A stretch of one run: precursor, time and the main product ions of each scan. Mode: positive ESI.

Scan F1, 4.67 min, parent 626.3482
strong (>30%): 623.0311
medium (5-30%): 626.3491 624.0340 541.0085
weak (<5%): 622.0289 559.0187 542.0130 540.0037 479.9864 478.9973 477.9889 476.9957 415.9738 394.9749

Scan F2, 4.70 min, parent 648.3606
strong (>30%): 648.3609
weak (<5%): 177.1168 89.0619

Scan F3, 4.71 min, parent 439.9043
strong (>30%): 438.2830 274.2169
medium (5-30%): 292.2294 275.2223
weak (<5%): 437.2665 276.2190 255.0605 249.0382 246.2229 240.1097 233.0745

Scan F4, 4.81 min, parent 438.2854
strong (>30%): 438.2842 274.2176
medium (5-30%): 436.2723 292.2253 290.2112 275.2193
weak (<5%): 276.2240 272.2011 217.0794

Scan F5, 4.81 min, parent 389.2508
strong (>30%): 389.2494
medium (5-30%): 387.2391 157.0596
weak (<5%): 123.0799

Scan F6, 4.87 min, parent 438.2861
strong (>30%): 438.2824 436.2695 290.2114
medium (5-30%): 292.2254 291.2130 274.2183 272.1992 262.2114
weak (<5%): 418.2530 308.2241 275.2210 130.0621

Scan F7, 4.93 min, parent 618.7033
strong (>30%): 540.0051 477.9895
medium (5-30%): 558.0156 541.0068 475.9926 457.9838 455.9885 415.9723 413.9766 393.9710 351.9597 331.9544
weak (<5%): 289.9423 125.9904

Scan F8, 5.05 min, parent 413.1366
strong (>30%): 142.9376
medium (5-30%): 253.1935 213.1635 197.1325
weak (<5%): 254.1965 214.1650 183.1164 159.1143 157.1013 145.1001 143.0827 135.1164 133.1001 121.1011

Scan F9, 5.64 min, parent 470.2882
strong (>30%): 470.2876
weak (<5%): 395.2434

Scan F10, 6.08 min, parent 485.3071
strong (>30%): 485.3088
medium (5-30%): 483.2885 482.2817

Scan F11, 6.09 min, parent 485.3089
strong (>30%): 485.3068
medium (5-30%): 483.2927
weak (<5%): 193.1207

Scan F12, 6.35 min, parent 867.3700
strong (>30%): 453.1679
medium (5-30%): 455.1711 454.1691 437.1941
weak (<5%): 438.1930

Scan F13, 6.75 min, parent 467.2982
strong (>30%): 467.2972
medium (5-30%): 465.2856
weak (<5%): 464.2690

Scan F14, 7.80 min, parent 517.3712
strong (>30%): 517.3710 446.2330
medium (5-30%): 447.2339 343.2237
weak (<5%): 415.1806 344.2238

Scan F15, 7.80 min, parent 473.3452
strong (>30%): 473.3442 140.0364
weak (<5%): 405.1960 343.2238 337.2041

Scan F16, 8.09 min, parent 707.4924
strong (>30%): 707.4935
weak (<5%): 644.0157 345.2393 343.2292

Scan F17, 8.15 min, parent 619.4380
strong (>30%): 558.0154 540.0055 477.9891
medium (5-30%): 619.4404 541.0107 475.9940 455.9859 415.9726 413.9765 393.9691 351.9594 331.9528 289.9430
weak (<5%): 457.9822

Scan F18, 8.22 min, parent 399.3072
strong (>30%): 399.3082
medium (5-30%): 343.2225 311.2942
weak (<5%): 379.3140

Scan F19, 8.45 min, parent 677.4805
strong (>30%): 677.4796
medium (5-30%): 80.9484

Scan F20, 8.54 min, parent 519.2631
strong (>30%): 519.2601
medium (5-30%): 516.3655 485.3208 364.1726 345.1910 343.2280 307.1153 273.1813 140.0667

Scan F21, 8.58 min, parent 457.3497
strong (>30%): 457.3486
medium (5-30%): 343.2231
weak (<5%): 398.2612 345.2398 164.9277

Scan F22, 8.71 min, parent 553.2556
strong (>30%): 553.2552 551.6338 550.6271
medium (5-30%): 419.1822
weak (<5%): 472.3691 80.9457

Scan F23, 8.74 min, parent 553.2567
strong (>30%): 553.2552 551.6323 550.6302
medium (5-30%): 471.3602
weak (<5%): 551.5903 551.3689 419.1823 256.8179

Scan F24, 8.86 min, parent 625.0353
strong (>30%): 622.0288
medium (5-30%): 623.0317 540.0060
weak (<5%): 558.0154 541.0101 477.9891 475.9925 455.9872 415.9726 413.9765 393.9713 351.9597 331.9532

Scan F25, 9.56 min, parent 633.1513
strong (>30%): 633.1494
medium (5-30%): 357.0676
weak (<5%): 373.0946 372.1010 361.0229 358.0726 356.0719 355.0717 343.0134 300.0706 286.0138 224.0643 223.0629 80.9473

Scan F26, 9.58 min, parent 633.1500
strong (>30%): 633.1496
medium (5-30%): 357.0679
weak (<5%): 358.0688 356.0696 355.0671 301.0571 299.0631 287.0072 285.0123 283.0501 268.9990 225.0575 224.0636 223.0632

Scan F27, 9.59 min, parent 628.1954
strong (>30%): 356.0702 355.0703 299.0610 223.0628
medium (5-30%): 371.1018 359.0254 357.0687 341.0168 285.0118 281.0505 266.9985 225.0439 224.0615 73.0456

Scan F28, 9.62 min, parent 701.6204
strong (>30%): 665.5992 401.3522 384.3271
medium (5-30%): 666.5972 402.3607 386.3337 385.3289 367.2989 355.3039 173.1299 117.0706
weak (<5%): 187.1452

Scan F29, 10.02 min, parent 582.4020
strong (>30%): 582.4028
medium (5-30%): 579.6625 558.0179 190.9029 184.8868 80.9467

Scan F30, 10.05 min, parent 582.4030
strong (>30%): 582.4024
medium (5-30%): 558.0235
weak (<5%): 579.6666 184.8856 123.0413 80.9488

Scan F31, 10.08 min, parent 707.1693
strong (>30%): 707.1692
medium (5-30%): 357.0688
weak (<5%): 431.0885 373.1030 371.1017 361.0221 356.0706 355.0722 301.0580 299.0621 283.0500 281.0486 224.0661 223.0623

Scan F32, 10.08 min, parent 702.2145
strong (>30%): 359.0287 356.0713 355.0696 299.0617 281.0520 223.0628
medium (5-30%): 429.0896 371.1000 360.0280 357.0699 341.0175 285.0107 225.0437 149.0446

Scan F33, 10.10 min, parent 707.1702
strong (>30%): 707.1685
medium (5-30%): 355.0721
weak (<5%): 373.1120 361.0262 360.0316 357.0655 356.0681 343.0115 301.0562 299.0581 284.8199 281.0477 223.0608 149.0477

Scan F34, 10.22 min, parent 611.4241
strong (>30%): 611.4230
medium (5-30%): 609.3314 355.0636 283.2592 198.8605 191.0294

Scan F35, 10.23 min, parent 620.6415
strong (>30%): 558.0173 540.0055 477.9889
medium (5-30%): 541.0104 475.9944 457.9832 455.9868 415.9718 413.9766 393.9711 353.9559 351.9594 331.9547 289.9420

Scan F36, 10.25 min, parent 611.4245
strong (>30%): 611.4225
medium (5-30%): 283.2617
weak (<5%): 609.3484 284.2581 197.0770

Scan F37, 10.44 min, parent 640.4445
strong (>30%): 640.4438
medium (5-30%): 343.7720 311.2940 283.2614 80.9464

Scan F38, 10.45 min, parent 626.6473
strong (>30%): 624.0328 623.0311
medium (5-30%): 625.0377 541.0073 540.0111 478.9877
weak (<5%): 622.0243 560.0187 542.0123 477.9910 416.9713 415.9687 393.9698 190.9005

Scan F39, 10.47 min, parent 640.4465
strong (>30%): 640.4429
medium (5-30%): 311.2948 140.9034
weak (<5%): 283.2628 80.9467

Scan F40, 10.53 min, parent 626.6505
strong (>30%): 624.0323 623.0317
medium (5-30%): 625.0358 542.0106 541.0078
weak (<5%): 622.0342 559.0231 540.0032 478.9888 415.9736 394.9726 393.9706 351.9593 190.9003

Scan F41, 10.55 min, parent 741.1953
strong (>30%): 415.0371 359.0281 355.0707 341.0177 299.0619 281.0500 149.0442
medium (5-30%): 360.0273 300.0613 282.0511 239.0946 225.0419 221.0847 167.0555

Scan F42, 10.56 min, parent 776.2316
strong (>30%): 371.1001 359.0285 356.0696 355.0681 299.0608 223.0626
medium (5-30%): 429.0879 361.0273 360.0276 357.0685 341.0169 300.0610 285.0103 281.0513

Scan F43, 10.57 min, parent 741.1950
strong (>30%): 359.0285 299.0617 281.0499 167.0554 149.0440
medium (5-30%): 415.0416 360.0292 355.0740 341.0194 300.0616 239.0957 225.0421 221.0843 147.0665

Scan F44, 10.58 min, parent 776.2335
strong (>30%): 429.0851 356.0727 355.0690 299.0610 223.0623
medium (5-30%): 371.1017 359.0246 341.0133 301.0594 297.0801 285.0092 281.0511 266.9993 149.0445

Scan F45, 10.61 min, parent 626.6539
strong (>30%): 624.0336 623.0308
medium (5-30%): 625.0368 541.0103
weak (<5%): 622.0265 559.0178 542.0122 478.9932 477.9867 476.9946 456.9853 394.9743 351.9627 190.9004

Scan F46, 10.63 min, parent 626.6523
strong (>30%): 624.0343 623.0322
medium (5-30%): 625.0397 559.0203 542.0117 541.0080 478.9943 190.8994
weak (<5%): 622.0276 540.0037 477.9895 476.9962 415.9731 394.9778

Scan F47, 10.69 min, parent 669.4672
strong (>30%): 669.4633
medium (5-30%): 667.3982 312.2944 311.2901 284.8152 190.8990

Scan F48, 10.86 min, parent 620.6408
strong (>30%): 558.0168 540.0058 477.9895
medium (5-30%): 541.0068 475.9933 457.9832 455.9887 415.9738 413.9766 393.9702 351.9597 331.9540 289.9429
weak (<5%): 291.9401

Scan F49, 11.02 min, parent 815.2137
strong (>30%): 356.0710 355.0707 299.0617
medium (5-30%): 416.0334 415.0363 359.0282 357.0681 341.0172 285.0127 281.0518 239.0928 225.0411 221.0837 149.0432

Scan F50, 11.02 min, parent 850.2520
strong (>30%): 371.1003 355.0701
medium (5-30%): 445.1234 429.0898 372.1024 359.0288 357.0664 356.0695 341.0183 299.0629 285.0098 281.0506 225.0442 223.0645

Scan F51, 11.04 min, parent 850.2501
strong (>30%): 355.0698
medium (5-30%): 429.0898 373.0968 371.1030 360.0281 359.0290 357.0688 356.0713 341.0170 299.0616 286.0123 285.0102 281.0528 223.0633

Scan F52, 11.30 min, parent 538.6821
strong (>30%): 282.2787
medium (5-30%): 489.8064 453.7861 426.7995 408.7855 371.1654 363.7919 336.8009 318.7910 299.3065 283.2830 281.2957 190.9022 123.0431

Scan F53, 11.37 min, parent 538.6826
strong (>30%): 282.2797
medium (5-30%): 408.7845 384.1520 363.7887 318.7910 300.3085 299.3067 283.2796 281.2920 280.8608 253.0422 237.1081 233.0768 190.9028

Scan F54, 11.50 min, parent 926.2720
strong (>30%): 371.1001 359.0306 356.0694 355.0690
medium (5-30%): 445.1222 429.0879 372.1019 360.0323 357.0691 341.0149 299.0617 285.0110 281.0503 223.0626

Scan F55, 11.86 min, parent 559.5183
strong (>30%): 559.5192
medium (5-30%): 107.9673
weak (<5%): 211.0956 184.8892 132.9853 123.0385 80.9482

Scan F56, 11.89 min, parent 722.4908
strong (>30%): 685.4362
medium (5-30%): 686.4418 663.4521 607.3925 551.3275 495.2655
weak (<5%): 687.4482 664.4570 608.3937 552.3324 496.2670 439.2041

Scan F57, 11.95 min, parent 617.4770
strong (>30%): 560.5206 559.5176
medium (5-30%): 615.5792 558.0118 540.0063 477.9906 475.9920 413.9747 331.9511
weak (<5%): 561.5265 457.9882 455.9890 415.9660 393.9680

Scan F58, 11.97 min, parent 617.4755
strong (>30%): 560.5206 559.5173 540.0063
medium (5-30%): 615.5802 561.5266 558.0132 477.9912 475.9872 455.9827 393.9713
weak (<5%): 457.9880 415.9742 413.9763 395.9664

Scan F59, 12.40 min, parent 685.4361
strong (>30%): 685.4340
medium (5-30%): 226.9490 184.8874 158.9626 98.9179 64.9793
weak (<5%): 190.9061

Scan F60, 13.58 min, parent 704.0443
strong (>30%): 644.0106
medium (5-30%): 645.0154 622.0325 602.0292
weak (<5%): 582.0118

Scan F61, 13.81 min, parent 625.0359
strong (>30%): 622.0287
medium (5-30%): 623.0317 540.0061
weak (<5%): 558.0168 541.0087 477.9889 475.9935 455.9885 415.9720 413.9772 393.9697 331.9530

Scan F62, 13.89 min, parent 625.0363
strong (>30%): 622.0287
medium (5-30%): 623.0318 540.0060
weak (<5%): 558.0167 541.0082 477.9888 475.9934 455.9875 415.9718 413.9775 393.9703 331.9533

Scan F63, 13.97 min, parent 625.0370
strong (>30%): 622.0285
medium (5-30%): 623.0312 540.0058
weak (<5%): 558.0160 541.0092 477.9893 475.9921 455.9869 415.9720 413.9764 393.9719 331.9533

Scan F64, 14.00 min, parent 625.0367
strong (>30%): 622.0286
medium (5-30%): 623.0312 540.0059
weak (<5%): 558.0168 541.0085 477.9888 475.9934 455.9885 415.9724 413.9768 393.9711 331.9545

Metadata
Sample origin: Homo sapiens
MS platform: maXis
Preparation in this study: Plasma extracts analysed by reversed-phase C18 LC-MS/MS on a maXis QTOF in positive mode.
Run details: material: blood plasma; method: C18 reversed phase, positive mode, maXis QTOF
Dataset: ONR - Human-Plasma - QTOF
Keywords: human, plasma
Accession: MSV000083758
